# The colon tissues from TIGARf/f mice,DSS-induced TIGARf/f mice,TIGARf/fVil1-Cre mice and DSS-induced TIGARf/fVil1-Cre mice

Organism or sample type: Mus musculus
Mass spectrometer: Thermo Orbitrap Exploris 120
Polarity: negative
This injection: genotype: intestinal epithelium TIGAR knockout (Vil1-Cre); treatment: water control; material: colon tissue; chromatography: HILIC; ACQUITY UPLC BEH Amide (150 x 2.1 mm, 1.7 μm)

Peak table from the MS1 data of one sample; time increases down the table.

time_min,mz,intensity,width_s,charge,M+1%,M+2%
2.14,121.980,5.1e5,2,-,-,-
2.14,165.837,2.1e5,20,-,-,-
2.14,432.896,2.1e5,11,-,-,-
2.14,85.004,1.1e6,2,-,-,-
2.14,119.971,6.1e5,5,-,-,-
2.15,301.887,3.1e5,12,-,-,-
2.15,297.086,1.7e5,3,-,-,-
2.16,277.965,3.4e5,12,-,-,-
2.16,289.931,2.1e5,12,-,-,-
2.16,264.937,1.4e5,7,-,-,-
2.16,144.045,6.5e5,16,1,12,-
2.16,490.884,1.5e5,10,-,-,-
2.17,120.975,7.3e5,12,-,-,-
2.17,280.940,1.7e5,10,-,-,-
2.17,359.968,1.4e5,8,-,-,-
2.17,81.953,2.2e5,12,-,-,-
2.17,152.911,2.1e5,20,-,-,-
2.17,192.856,1.9e5,56,-,-,-
2.17,226.869,1.6e5,29,-,-,-
2.17,111.056,1.6e5,4,-,-,-
2.18,283.914,2.8e5,12,-,-,-
2.18,89.966,4.6e5,7,-,-,-
2.18,112.017,3.6e5,1,-,-,-
2.18,605.339,1.5e5,5,-,-,-
2.18,405.906,1.4e5,7,-,-,-
2.18,341.104,1.4e5,13,-,-,-
2.18,548.872,1.3e5,7,-,-,-
2.19,219.875,2.1e5,27,-,-,-
2.19,177.935,2.1e5,11,-,-,-
2.19,120.973,3.2e5,12,-,-,-
2.19,294.973,1.9e5,5,-,-,-
2.19,271.984,1.6e5,5,-,-,-
2.20,303.883,1.5e5,6,-,-,-
2.20,125.892,1.5e5,26,-,-,-
2.20,176.008,1.4e5,4,-,-,-
2.20,247.892,1.1e6,16,-,-,-
2.20,253.985,8.8e5,5,1,8,-
2.20,203.087,3.2e5,15,-,-,-
2.20,270.013,2.4e5,4,-,-,-
2.21,226.961,4.9e5,5,-,-,-
2.21,197.906,4.0e5,16,-,-,-
2.21,249.892,3.4e5,16,-,-,-
2.21,270.964,2.7e5,4,-,-,-
2.21,339.985,2.4e5,4,-,-,-
2.21,275.960,2.2e5,5,-,-,-
2.21,361.967,1.9e5,4,-,-,-
2.21,199.902,1.7e5,7,-,-,-
2.21,286.982,6.5e5,5,-,-,-
2.21,261.003,2.5e5,4,-,-,-
2.21,289.957,1.9e5,5,-,-,-
2.21,314.958,1.5e5,5,-,-,-
2.21,247.899,1.3e5,13,-,-,-
2.22,287.980,5.5e5,5,-,-,-
2.22,308.964,3.4e5,5,-,-,-
2.22,246.895,3.4e5,15,-,-,-
2.22,292.976,3.3e5,5,-,-,-
2.22,224.871,3.2e5,29,-,-,-
2.22,253.032,2.8e5,5,-,-,-
2.22,228.956,2.2e5,5,-,-,-
2.22,245.969,1.7e5,6,-,-,-
2.22,290.954,1.5e5,5,-,-,-
2.22,296.971,1.3e5,5,-,-,-
2.22,112.017,4.5e5,3,-,-,-
2.22,351.012,2.8e5,5,-,-,-
2.22,288.977,2.8e5,4,-,-,-
2.22,300.949,1.8e5,4,-,-,-
2.22,360.970,1.6e5,4,-,-,-
2.23,195.998,9.5e5,5,-,-,-
2.23,309.962,4.9e5,5,-,-,-
2.23,266.915,2.8e5,20,-,-,-
2.23,277.957,1.4e5,5,-,-,-
2.23,227.959,3.7e5,5,-,-,-
2.23,168.979,2.8e5,5,-,-,-
2.23,338.987,2.0e5,3,-,-,-
2.23,292.931,1.5e5,5,-,-,-
2.23,173.882,2.1e5,34,-,-,-
2.23,390.967,1.5e5,5,-,-,-
2.25,85.004,1.1e6,3,-,-,-
2.27,149.061,6.2e5,8,1,13,-
2.27,912.576,1.5e5,12,-,-,-
2.28,304.094,8.2e5,33,-,-,-
2.28,119.947,4.5e5,24,-,-,-
2.28,240.925,2.6e5,18,-,-,-
2.28,332.059,1.5e5,4,-,-,-
2.28,222.952,4.5e5,51,-,-,-
2.28,356.103,4.1e5,4,-,-,-
2.29,231.064,2.0e5,9,-,-,-
2.29,129.056,7.3e5,13,1,8,-
2.29,195.933,1.4e5,23,-,-,-
2.30,389.269,2.2e5,9,-,-,-
2.30,649.365,1.9e5,4,1,34,-
2.32,747.518,3.6e5,4,1,49,-
2.32,247.072,1.6e5,11,-,-,-
2.33,288.996,2.0e5,83,-,-,-
2.33,199.061,1.3e5,5,-,-,-
2.33,305.097,1.5e5,30,-,-,-
2.33,220.914,1.3e5,12,-,-,-
2.34,219.917,1.5e5,9,-,-,-
2.34,222.874,3.4e5,28,-,-,-
2.34,184.982,3.3e5,10,-,-,-
